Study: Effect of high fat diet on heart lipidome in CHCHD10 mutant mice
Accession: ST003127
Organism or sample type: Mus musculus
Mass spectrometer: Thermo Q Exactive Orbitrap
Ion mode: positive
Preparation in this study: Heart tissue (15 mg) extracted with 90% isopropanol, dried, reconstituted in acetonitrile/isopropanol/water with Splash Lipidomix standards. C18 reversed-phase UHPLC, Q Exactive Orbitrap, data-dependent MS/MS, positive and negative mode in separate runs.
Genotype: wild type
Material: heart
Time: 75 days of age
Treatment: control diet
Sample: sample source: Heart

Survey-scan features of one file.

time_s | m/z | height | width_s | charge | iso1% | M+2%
750 | 832.511 | 2.2e6 | 12 | 1 | 54 | 15
750 | 312.325 | 5.3e5 | 12 | 1 | 22 | -
750 | 338.324 | 4.2e5 | 12 | - | - | -
750 | 876.474 | 3.4e5 | 11 | 1 | 56 | -
751 | 854.493 | 6.7e5 | 13 | 1 | 53 | 24
754 | 512.467 | 6.8e5 | 13 | 1 | 34 | -
758 | 850.535 | 1.5e6 | 17 | 1 | 52 | 17
758 | 612.162 | 3.5e5 | 17 | - | - | -
760 | 419.315 | 6.2e5 | 46 | 1 | 29 | -
761 | 826.594 | 1.7e6 | 10 | 1 | 58 | -
761 | 883.532 | 3.4e5 | 12 | 1 | 46 | 21
761 | 808.583 | 3.2e5 | 11 | 1 | 59 | -
762 | 900.559 | 9.0e5 | 11 | 1 | 49 | 16
762 | 848.578 | 6.7e5 | 12 | 1 | 58 | -
762 | 905.514 | 6.4e5 | 10 | 1 | 52 | 16
762 | 623.503 | 5.3e5 | 12 | 1 | 46 | 14
762 | 436.414 | 5.1e5 | 11 | 1 | 33 | -
762 | 800.578 | 4.1e5 | 11 | 1 | 44 | -
763 | 822.563 | 9.8e5 | 17 | 1 | 55 | -
763 | 850.594 | 8.8e5 | 13 | 1 | 49 | 25
763 | 798.563 | 6.5e5 | 10 | 1 | 46 | -
763 | 876.800 | 5.8e5 | 15 | 1 | 51 | -
763 | 836.543 | 4.1e5 | 11 | 1 | 53 | -
763 | 850.784 | 3.9e5 | 16 | 1 | 53 | 18
763 | 790.536 | 3.8e5 | 11 | 1 | 50 | 24
763 | 848.769 | 3.2e5 | 15 | 1 | 53 | -
765 | 778.537 | 8.7e5 | 11 | 1 | 46 | 16
765 | 824.578 | 7.4e5 | 12 | 1 | 49 | -
765 | 552.196 | 3.7e5 | 13 | 1 | 44 | 26
767 | 820.548 | 5.5e5 | 11 | 1 | 45 | -
776 | 612.162 | 4.2e5 | 11 | 1 | 55 | 40
778 | 728.522 | 5.7e5 | 28 | 1 | 44 | -
779 | 985.528 | 3.1e5 | 11 | 1 | 58 | 22
781 | 900.550 | 1.6e6 | 12 | 1 | 58 | 19
782 | 914.430 | 9.5e5 | 11 | 1 | 63 | 21
782 | 838.559 | 5.1e5 | 11 | 1 | 58 | -
782 | 886.398 | 4.9e5 | 12 | 1 | 65 | 20
782 | 956.476 | 3.8e5 | 12 | 1 | 63 | 17
782 | 843.513 | 3.7e5 | 13 | 1 | 50 | 16
783 | 869.372 | 1.3e6 | 11 | 1 | 58 | 17
783 | 891.353 | 8.6e5 | 12 | 1 | 59 | 21
783 | 970.493 | 7.5e5 | 12 | 1 | 75 | 30
783 | 907.327 | 5.8e5 | 11 | 1 | 54 | 27
787 | 702.506 | 6.2e5 | 13 | 1 | 40 | 12
787 | 816.552 | 4.5e5 | 13 | 1 | 52 | 16
788 | 927.534 | 5.2e5 | 16 | 1 | 49 | 19
790 | 312.326 | 3.1e6 | 11 | 1 | 20 | 2
790 | 826.534 | 8.0e5 | 12 | 1 | 52 | -
790 | 854.568 | 5.7e5 | 12 | 1 | 58 | 24
792 | 754.537 | 9.7e5 | 16 | 1 | 50 | 14
792 | 450.430 | 3.3e5 | 11 | 1 | 30 | -
795 | 1153.719 | 5.6e5 | 12 | 1 | 75 | 25
796 | 722.533 | 4.0e5 | 14 | 1 | 42 | 9
800 | 786.506 | 1.6e6 | 12 | 1 | 51 | 14
801 | 808.486 | 4.1e5 | 14 | 1 | 50 | 21
808 | 826.593 | 3.5e5 | 27 | 1 | 51 | 18
811 | 800.518 | 1.4e6 | 15 | 1 | 52 | -
816 | 812.557 | 6.0e5 | 13 | 1 | 56 | 60
817 | 608.464 | 1.4e6 | 13 | 1 | 38 | 11
817 | 802.533 | 9.1e5 | 13 | 1 | 54 | -
818 | 876.549 | 4.1e6 | 11 | 1 | 52 | -
818 | 884.539 | 1.5e6 | 16 | 1 | 52 | 19
818 | 892.523 | 9.4e5 | 11 | 1 | 57 | -
818 | 961.526 | 7.4e5 | 11 | 1 | 54 | 18
821 | 824.578 | 4.1e5 | 20 | 1 | 46 | -
821 | 920.584 | 3.3e5 | 13 | 1 | 61 | -
822 | 894.522 | 4.9e5 | 19 | 1 | 54 | -
822 | 925.542 | 3.9e5 | 12 | 1 | 48 | -
822 | 643.528 | 3.1e5 | 11 | - | - | -
823 | 900.557 | 2.6e6 | 11 | 1 | 54 | 28
823 | 623.502 | 1.9e6 | 11 | 1 | 43 | 11
823 | 905.513 | 1.8e6 | 12 | 1 | 56 | 22
823 | 842.507 | 1.7e6 | 16 | 1 | 58 | 20
823 | 911.511 | 1.2e6 | 18 | 1 | 61 | 15
823 | 883.531 | 1.0e6 | 11 | - | - | -
823 | 792.552 | 3.7e5 | 14 | 1 | 54 | -
824 | 326.341 | 1.4e6 | 11 | 1 | 23 | -
824 | 599.502 | 1.2e6 | 12 | 1 | 48 | 12
824 | 793.498 | 9.6e5 | 11 | 1 | 41 | -
824 | 927.494 | 6.3e5 | 13 | 1 | 64 | -
824 | 771.515 | 4.7e5 | 12 | 1 | 56 | -
826 | 788.542 | 1.4e6 | 11 | 1 | 47 | -
827 | 836.520 | 2.0e6 | 12 | 1 | 55 | 16
827 | 858.501 | 5.6e5 | 11 | 1 | 58 | 14
828 | 880.583 | 3.2e6 | 13 | 1 | 58 | 19
828 | 697.524 | 6.5e5 | 12 | 1 | 47 | 13
829 | 675.542 | 4.4e6 | 13 | 1 | 44 | 9
832 | 678.506 | 1.9e6 | 13 | 1 | 39 | 9
833 | 926.574 | 1.1e6 | 12 | 1 | 58 | 16
833 | 931.529 | 7.5e5 | 12 | 1 | 51 | 18
833 | 649.518 | 6.6e5 | 13 | 1 | 45 | 10
833 | 909.547 | 3.8e5 | 13 | 1 | 64 | 22
838 | 817.495 | 3.7e5 | 11 | 1 | 54 | -
839 | 795.513 | 9.7e5 | 11 | 1 | 48 | 14
839 | 790.560 | 8.6e5 | 12 | 1 | 49 | -
839 | 339.289 | 6.4e5 | 13 | 1 | 23 | -
839 | 773.531 | 5.5e5 | 11 | 1 | 48 | -
839 | 337.273 | 5.0e5 | 16 | - | - | -
839 | 450.430 | 4.6e5 | 11 | 1 | 34 | -
840 | 494.565 | 4.5e5 | 10 | 1 | 34 | -
841 | 762.505 | 5.5e5 | 12 | - | - | -
841 | 590.480 | 3.5e5 | 11 | 1 | 36 | -
844 | 798.563 | 3.6e5 | 14 | - | - | -
845 | 808.511 | 3.5e6 | 13 | 1 | 54 | -
845 | 776.518 | 9.7e5 | 5 | 1 | 40 | -
845 | 728.522 | 7.9e5 | 8 | - | - | -
845 | 972.508 | 4.5e5 | 4 | - | - | -
845 | 739.515 | 3.5e5 | 5 | - | - | -
846 | 723.538 | 1.8e6 | 7 | 1 | 48 | -
846 | 953.501 | 1.2e6 | 20 | - | - | -
846 | 889.620 | 8.6e5 | 7 | - | - | -
846 | 850.592 | 7.4e5 | 12 | - | - | -
846 | 434.760 | 6.4e5 | 17 | - | - | -
846 | 875.609 | 3.4e5 | 5 | - | - | -
847 | 937.527 | 6.2e6 | 8 | 1 | 52 | 14
847 | 922.540 | 3.5e5 | 5 | - | - | -
848 | 871.525 | 1.4e6 | 21 | - | - | -
849 | 830.393 | 1.2e6 | 12 | - | - | -
852 | 841.553 | 2.0e6 | 12 | 2 | 110 | -
852 | 989.535 | 1.3e6 | 9 | - | - | -
852 | 985.675 | 1.2e6 | 20 | - | - | -
852 | 705.551 | 1.1e6 | 9 | - | - | -
853 | 853.052 | 5.4e6 | 13 | 1 | 28 | -
853 | 849.544 | 2.6e6 | 7 | 2 | 85 | -
854 | 834.527 | 5.2e6 | 12 | 1 | 38 | -
854 | 920.538 | 3.0e6 | 17 | 1 | 64 | -
854 | 914.521 | 1.4e6 | 16 | - | - | -
855 | 870.525 | 4.3e6 | 17 | - | - | -
855 | 826.591 | 7.4e5 | 30 | - | - | -
859 | 910.505 | 8.5e5 | 7 | - | - | -
859 | 832.507 | 7.9e5 | 6 | - | - | -
859 | 435.262 | 4.5e5 | 7 | - | - | -
860 | 736.491 | 2.1e6 | 10 | 1 | 49 | -
860 | 888.623 | 1.3e6 | 9 | 1 | 61 | -
860 | 988.526 | 4.5e5 | 5 | - | - | -
861 | 874.604 | 7.4e5 | 16 | 1 | 73 | -
861 | 793.556 | 4.8e5 | 5 | - | - | -
861 | 706.527 | 4.7e5 | 5 | - | - | -
861 | 856.511 | 3.9e5 | 8 | - | - | -
861 | 827.599 | 3.4e5 | 15 | - | - | -
862 | 802.534 | 4.6e6 | 19 | 1 | 44 | -
862 | 903.492 | 1.4e6 | 9 | 1 | 51 | 25
862 | 897.486 | 1.3e6 | 9 | 1 | 47 | -
862 | 818.509 | 1.3e6 | 17 | 1 | 61 | -
862 | 911.514 | 3.7e5 | 5 | - | - | -
864 | 817.494 | 4.3e5 | 12 | - | - | -
866 | 623.502 | 7.5e5 | 10 | - | - | -
866 | 738.506 | 4.3e5 | 12 | - | - | -
867 | 812.520 | 5.5e6 | 13 | 1 | 53 | -
867 | 834.499 | 6.4e5 | 8 | - | - | -
868 | 464.445 | 1.9e6 | 12 | 1 | 35 | -
868 | 820.582 | 3.3e5 | 13 | - | - | -
869 | 727.574 | 3.3e5 | 12 | 1 | 42 | -
870 | 923.500 | 2.2e6 | 12 | 1 | 50 | 21
870 | 930.605 | 7.2e5 | 14 | 1 | 64 | -
870 | 339.289 | 3.6e5 | 22 | - | - | -
870 | 621.488 | 3.4e5 | 11 | 1 | 49 | -
870 | 840.575 | 3.2e5 | 12 | - | - | -
870 | 941.467 | 3.1e5 | 16 | 1 | 66 | 65
871 | 800.461 | 9.4e5 | 12 | 1 | 68 | -
871 | 770.511 | 8.9e5 | 11 | 1 | 51 | 14
873 | 784.487 | 4.6e6 | 13 | 1 | 49 | 12
873 | 826.534 | 2.6e6 | 12 | 1 | 56 | -
873 | 906.598 | 2.4e6 | 11 | 1 | 56 | 20
873 | 723.539 | 5.0e5 | 13 | 1 | 47 | -
873 | 798.563 | 3.8e5 | 14 | 1 | 66 | -
873 | 807.473 | 3.7e5 | 15 | 1 | 39 | -
874 | 842.506 | 7.0e5 | 12 | 1 | 60 | -
875 | 752.519 | 2.3e6 | 13 | 1 | 41 | -
875 | 929.510 | 2.1e6 | 16 | 1 | 47 | 19
875 | 928.588 | 5.3e5 | 14 | 1 | 58 | -
875 | 768.493 | 4.8e5 | 11 | 1 | 53 | -
875 | 945.485 | 3.5e5 | 14 | 1 | 54 | -
875 | 1014.490 | 3.5e5 | 12 | - | - | -
876 | 834.601 | 1.3e6 | 12 | 1 | 56 | 18
876 | 596.487 | 4.1e5 | 11 | 1 | 40 | -
876 | 601.443 | 4.0e5 | 12 | 1 | 40 | -
880 | 679.447 | 3.8e5 | 15 | 1 | 32 | -
881 | 469.365 | 4.3e5 | 8 | 1 | 32 | -
884 | 814.534 | 2.4e6 | 13 | 1 | 54 | 27
884 | 784.513 | 9.6e5 | 9 | 1 | 39 | -
884 | 879.495 | 8.3e5 | 11 | 1 | 55 | -
886 | 575.502 | 5.9e6 | 12 | 1 | 39 | 9
886 | 704.521 | 5.2e6 | 13 | 1 | 42 | 11
886 | 857.516 | 3.8e6 | 11 | 1 | 46 | -
886 | 835.530 | 2.8e6 | 14 | - | - | -
886 | 894.541 | 7.3e5 | 15 | 1 | 47 | -
886 | 873.483 | 5.1e5 | 11 | 1 | 55 | -
886 | 726.502 | 3.7e5 | 14 | - | - | -
887 | 738.647 | 3.4e5 | 9 | - | - | -
888 | 788.558 | 4.4e6 | 13 | 1 | 45 | -
888 | 778.535 | 4.2e6 | 29 | 1 | 52 | -
888 | 876.799 | 5.1e5 | 7 | - | - | -
888 | 965.541 | 4.3e5 | 10 | - | - | -
888 | 613.271 | 3.4e5 | 8 | - | - | -
889 | 914.532 | 1.8e6 | 15 | 1 | 43 | -
889 | 836.535 | 1.6e6 | 18 | - | - | -
889 | 864.618 | 1.4e6 | 14 | - | - | -
889 | 886.507 | 6.3e5 | 12 | 1 | 75 | -
889 | 890.521 | 6.2e5 | 13 | 1 | 64 | -
889 | 687.183 | 4.6e5 | 9 | - | - | -
889 | 688.179 | 3.8e5 | 9 | 1 | 45 | -
890 | 896.535 | 1.9e6 | 12 | - | - | -
890 | 850.605 | 7.3e5 | 16 | - | - | -
890 | 686.181 | 6.1e5 | 15 | - | - | -
890 | 863.510 | 4.6e5 | 20 | - | - | -
890 | 832.508 | 4.3e5 | 12 | - | - | -
891 | 829.053 | 2.2e6 | 10 | 1 | 31 | -
891 | 961.674 | 5.3e5 | 15 | - | - | -
891 | 948.503 | 5.0e5 | 14 | - | - | -
891 | 825.538 | 4.8e5 | 7 | 2 | 101 | -
891 | 422.761 | 4.1e5 | 9 | - | - | -
891 | 927.526 | 3.6e5 | 9 | - | - | -
893 | 883.529 | 4.3e6 | 13 | 1 | 58 | -
893 | 913.526 | 3.6e6 | 15 | - | - | -
893 | 810.527 | 2.1e6 | 9 | 1 | 47 | -
893 | 817.561 | 8.8e5 | 12 | 2 | 76 | -
893 | 837.541 | 5.4e5 | 22 | - | - | -
894 | 897.543 | 9.9e5 | 13 | 1 | 41 | -
894 | 962.676 | 5.6e5 | 10 | - | - | -
894 | 926.528 | 3.4e5 | 16 | - | - | -
895 | 861.546 | 3.7e6 | 14 | 1 | 54 | 21
895 | 905.506 | 6.8e5 | 15 | 1 | 70 | -
895 | 338.341 | 3.7e5 | 14 | - | - | -
896 | 865.626 | 6.3e5 | 15 | - | - | -
897 | 372.318 | 1.0e6 | 95 | - | - | -
897 | 899.504 | 6.8e5 | 14 | - | - | -
897 | 549.487 | 6.4e5 | 16 | 1 | 41 | -
897 | 939.541 | 3.9e5 | 14 | - | - | -
898 | 846.600 | 7.0e5 | 14 | - | - | -
900 | 854.564 | 3.9e6 | 16 | 1 | 58 | -
900 | 840.548 | 1.1e6 | 19 | 1 | 67 | -
900 | 889.642 | 6.0e5 | 13 | 1 | 67 | -
901 | 764.558 | 5.1e6 | 10 | 1 | 48 | 13
901 | 794.508 | 1.0e6 | 26 | 1 | 53 | -
901 | 870.537 | 8.9e5 | 14 | 1 | 52 | -
902 | 599.502 | 1.3e6 | 14 | 1 | 48 | -
902 | 760.562 | 3.7e5 | 23 | - | - | -
902 | 844.439 | 3.5e5 | 13 | 1 | 70 | 69
903 | 802.535 | 3.0e6 | 21 | 1 | 53 | -
903 | 647.502 | 2.1e6 | 12 | 1 | 41 | -
903 | 771.517 | 5.2e5 | 15 | - | - | -
903 | 872.476 | 3.4e5 | 13 | - | - | -
904 | 626.214 | 1.0e6 | 17 | 1 | 62 | 45
904 | 692.521 | 9.9e5 | 10 | 1 | 43 | -
904 | 876.798 | 5.1e5 | 9 | - | - | -
905 | 721.585 | 1.3e6 | 13 | 1 | 47 | 13
905 | 818.509 | 7.2e5 | 18 | 1 | 62 | -
905 | 483.460 | 4.7e5 | 9 | 1 | 15 | -
905 | 766.536 | 4.1e5 | 12 | - | - | -
905 | 894.454 | 4.1e5 | 14 | 1 | 64 | -
905 | 807.996 | 3.4e5 | 8 | - | - | -
906 | 792.516 | 2.4e6 | 14 | 1 | 50 | -
906 | 482.456 | 8.3e5 | 12 | - | - | -
906 | 814.496 | 6.0e5 | 14 | 1 | 46 | 11
906 | 900.470 | 3.7e5 | 9 | 1 | 66 | -
906 | 638.498 | 3.7e5 | 22 | - | - | -
908 | 711.540 | 2.7e6 | 11 | 1 | 42 | 10
908 | 832.486 | 2.6e6 | 16 | 1 | 59 | 16
908 | 366.372 | 2.0e6 | 12 | 1 | 27 | -
908 | 826.595 | 7.8e5 | 21 | - | - | -
908 | 504.438 | 6.7e5 | 12 | 1 | 43 | -
908 | 848.458 | 5.5e5 | 13 | 1 | 47 | -
909 | 727.514 | 4.3e5 | 11 | 1 | 60 | -
909 | 822.598 | 4.3e5 | 15 | 1 | 65 | -
909 | 917.460 | 4.0e5 | 12 | 1 | 56 | -
909 | 826.535 | 3.2e5 | 11 | - | - | -
910 | 790.572 | 4.4e6 | 18 | 1 | 46 | -
910 | 850.593 | 1.5e6 | 19 | 1 | 52 | 17
910 | 834.527 | 5.8e5 | 14 | - | - | -
910 | 1037.589 | 4.7e5 | 12 | - | - | -
910 | 812.554 | 4.1e5 | 11 | 1 | 51 | -
910 | 872.576 | 3.1e5 | 12 | 1 | 65 | -
914 | 738.506 | 6.5e6 | 13 | 1 | 43 | 13
914 | 760.485 | 1.2e6 | 12 | 1 | 51 | -
914 | 848.575 | 4.9e5 | 8 | 1 | 64 | -
915 | 824.577 | 4.0e5 | 14 | 1 | 53 | -
915 | 447.346 | 3.7e5 | 21 | 1 | 32 | -
917 | 889.527 | 2.2e6 | 14 | 1 | 55 | -
917 | 836.555 | 1.0e6 | 14 | 1 | 49 | 23
917 | 810.602 | 9.1e5 | 15 | 1 | 57 | 14
917 | 340.357 | 7.6e5 | 12 | - | - | -
917 | 738.542 | 7.6e5 | 11 | 1 | 56 | -
917 | 840.622 | 7.3e5 | 16 | 1 | 62 | -
917 | 905.504 | 5.8e5 | 15 | 1 | 43 | -
917 | 786.529 | 5.1e5 | 15 | 1 | 59 | -
918 | 872.536 | 1.0e6 | 13 | - | - | -
918 | 869.530 | 7.4e5 | 12 | - | - | -
918 | 867.521 | 3.3e5 | 11 | - | - | -
919 | 464.446 | 2.2e6 | 27 | 1 | 41 | -
919 | 875.635 | 4.2e5 | 13 | - | - | -
921 | 874.539 | 1.5e6 | 13 | 1 | 49 | 21
921 | 569.541 | 1.1e6 | 13 | - | - | -
921 | 846.597 | 8.6e5 | 10 | - | - | -
921 | 805.050 | 5.9e5 | 14 | 1 | 34 | -
921 | 851.553 | 5.4e5 | 9 | - | - | -
921 | 845.585 | 4.8e5 | 22 | - | - | -
921 | 866.521 | 3.7e5 | 14 | - | - | -
921 | 924.505 | 3.3e5 | 13 | - | - | -
922 | 823.531 | 6.8e5 | 14 | - | - | -
922 | 827.602 | 3.9e5 | 25 | - | - | -
923 | 718.537 | 1.1e6 | 28 | 1 | 44 | -
923 | 861.547 | 7.0e5 | 13 | - | - | -
923 | 760.560 | 4.4e5 | 14 | 1 | 50 | -
923 | 937.677 | 4.0e5 | 13 | - | - | -
923 | 876.609 | 3.5e5 | 13 | - | - | -
924 | 762.506 | 3.0e6 | 12 | 1 | 56 | -
924 | 844.582 | 8.9e5 | 27 | - | - | -
926 | 838.534 | 9.2e5 | 11 | 1 | 55 | -
926 | 704.522 | 8.4e5 | 16 | 1 | 52 | -
929 | 791.480 | 1.7e6 | 14 | 1 | 43 | 12
929 | 792.576 | 1.6e6 | 11 | - | - | -
929 | 715.574 | 7.8e5 | 14 | 1 | 42 | -
930 | 785.469 | 2.0e6 | 12 | 1 | 40 | 19
930 | 741.552 | 1.1e6 | 18 | - | - | -
930 | 724.630 | 4.1e5 | 13 | 1 | 47 | -
930 | 876.456 | 3.6e5 | 13 | 1 | 46 | -
931 | 887.562 | 8.7e5 | 13 | 1 | 57 | 19
931 | 742.477 | 4.2e5 | 13 | 1 | 48 | -
932 | 1167.703 | 1.3e6 | 14 | 1 | 76 | 36
933 | 904.588 | 2.1e6 | 14 | 1 | 51 | 21
933 | 720.496 | 1.7e6 | 12 | 1 | 54 | -
933 | 576.467 | 1.6e6 | 21 | 1 | 44 | 7
933 | 627.534 | 1.5e6 | 14 | 1 | 51 | 16
933 | 909.545 | 1.1e6 | 13 | 1 | 47 | 18
933 | 575.445 | 5.7e5 | 19 | - | - | -
933 | 742.555 | 4.2e5 | 13 | - | - | -
933 | 1046.659 | 3.8e5 | 13 | 1 | 73 | 24
933 | 1189.686 | 3.3e5 | 15 | 1 | 109 | -
935 | 632.528 | 1.2e6 | 20 | 1 | 43 | -
935 | 564.429 | 1.2e6 | 18 | - | - | -
935 | 618.512 | 8.1e5 | 18 | 1 | 41 | -
935 | 569.363 | 7.5e5 | 20 | 1 | 35 | 10
935 | 1197.746 | 7.4e5 | 14 | 1 | 40 | -
935 | 569.384 | 5.9e5 | 15 | 1 | 35 | -
936 | 601.518 | 3.3e6 | 22 | 1 | 46 | 11
936 | 553.389 | 2.4e6 | 20 | 1 | 35 | 5
936 | 890.573 | 1.6e6 | 13 | 1 | 53 | -
936 | 613.518 | 1.4e6 | 13 | 1 | 48 | 14
936 | 750.505 | 1.1e6 | 12 | 1 | 50 | -
936 | 895.530 | 1.1e6 | 12 | 1 | 53 | 19
936 | 873.546 | 8.6e5 | 14 | - | - | -
936 | 592.460 | 5.2e5 | 16 | 1 | 49 | -
936 | 589.461 | 3.9e5 | 19 | 1 | 32 | -
937 | 795.515 | 2.1e6 | 16 | 1 | 49 | -
937 | 773.532 | 9.2e5 | 15 | 1 | 57 | -
937 | 604.497 | 3.1e5 | 20 | 1 | 44 | -
938 | 788.557 | 6.1e6 | 14 | 1 | 51 | -
938 | 838.571 | 4.7e5 | 11 | 1 | 46 | -
938 | 565.432 | 4.6e5 | 16 | - | - | -
939 | 816.588 | 6.1e6 | 13 | 1 | 54 | 17
939 | 814.536 | 5.5e6 | 12 | 1 | 50 | -
939 | 836.516 | 1.1e6 | 11 | 1 | 60 | -
939 | 728.604 | 5.1e5 | 13 | 1 | 54 | 19
939 | 817.496 | 3.4e5 | 16 | - | - | -
939 | 585.358 | 3.4e5 | 15 | 1 | 30 | -
940 | 1181.750 | 4.1e6 | 13 | 1 | 67 | 27
940 | 822.599 | 1.7e6 | 15 | 1 | 59 | 17
940 | 810.535 | 5.6e5 | 14 | 1 | 43 | -
940 | 1163.741 | 3.6e5 | 12 | 1 | 54 | -
940 | 890.652 | 3.1e5 | 8 | 1 | 62 | -
942 | 802.477 | 1.5e6 | 9 | 1 | 43 | 15
942 | 714.506 | 1.5e6 | 14 | 1 | 48 | -
942 | 777.611 | 5.0e5 | 9 | 1 | 55 | -
942 | 809.489 | 4.4e5 | 9 | - | - | -
942 | 516.425 | 4.0e5 | 13 | 1 | 50 | -
943 | 786.503 | 5.2e6 | 12 | 1 | 47 | -
943 | 740.558 | 1.4e6 | 12 | - | - | -
943 | 794.512 | 8.9e5 | 13 | - | - | -
943 | 623.502 | 4.0e5 | 9 | 1 | 51 | -
944 | 777.535 | 5.9e6 | 13 | - | - | -
944 | 754.550 | 1.8e6 | 14 | - | - | -
944 | 799.517 | 1.2e6 | 13 | 1 | 64 | 19
944 | 793.509 | 8.7e5 | 11 | - | - | -
944 | 896.558 | 3.5e5 | 6 | 1 | 54 | -
944 | 768.493 | 3.5e5 | 11 | - | - | -
945 | 778.537 | 5.0e6 | 14 | 1 | 41 | -
945 | 746.512 | 2.1e6 | 13 | - | - | -
945 | 880.581 | 1.5e6 | 12 | 1 | 55 | -
945 | 820.582 | 9.6e5 | 12 | 1 | 59 | -
946 | 478.461 | 9.9e5 | 7 | 1 | 24 | -
946 | 797.528 | 9.1e5 | 9 | 1 | 63 | -
946 | 750.562 | 5.9e5 | 9 | 1 | 42 | -
947 | 339.289 | 1.4e6 | 12 | - | - | -
947 | 826.595 | 1.1e6 | 12 | 1 | 45 | -
947 | 890.634 | 5.9e5 | 6 | - | - | -
947 | 793.580 | 5.5e5 | 7 | - | - | -
947 | 922.549 | 4.8e5 | 6 | - | - | -
949 | 870.538 | 5.0e6 | 8 | 1 | 51 | 21
949 | 832.500 | 1.9e6 | 6 | - | - | -
949 | 939.542 | 1.6e6 | 7 | 1 | 57 | 12
949 | 893.572 | 7.4e5 | 9 | - | - | -
949 | 926.571 | 7.0e5 | 5 | - | - | -
949 | 834.506 | 4.1e5 | 6 | - | - | -
950 | 776.558 | 6.6e6 | 10 | 1 | 38 | -
950 | 776.522 | 3.8e6 | 13 | - | - | -
950 | 913.525 | 2.6e6 | 5 | - | - | -
950 | 767.573 | 9.3e5 | 6 | - | - | -
950 | 812.513 | 9.1e5 | 6 | - | - | -
950 | 836.539 | 7.3e5 | 6 | - | - | -
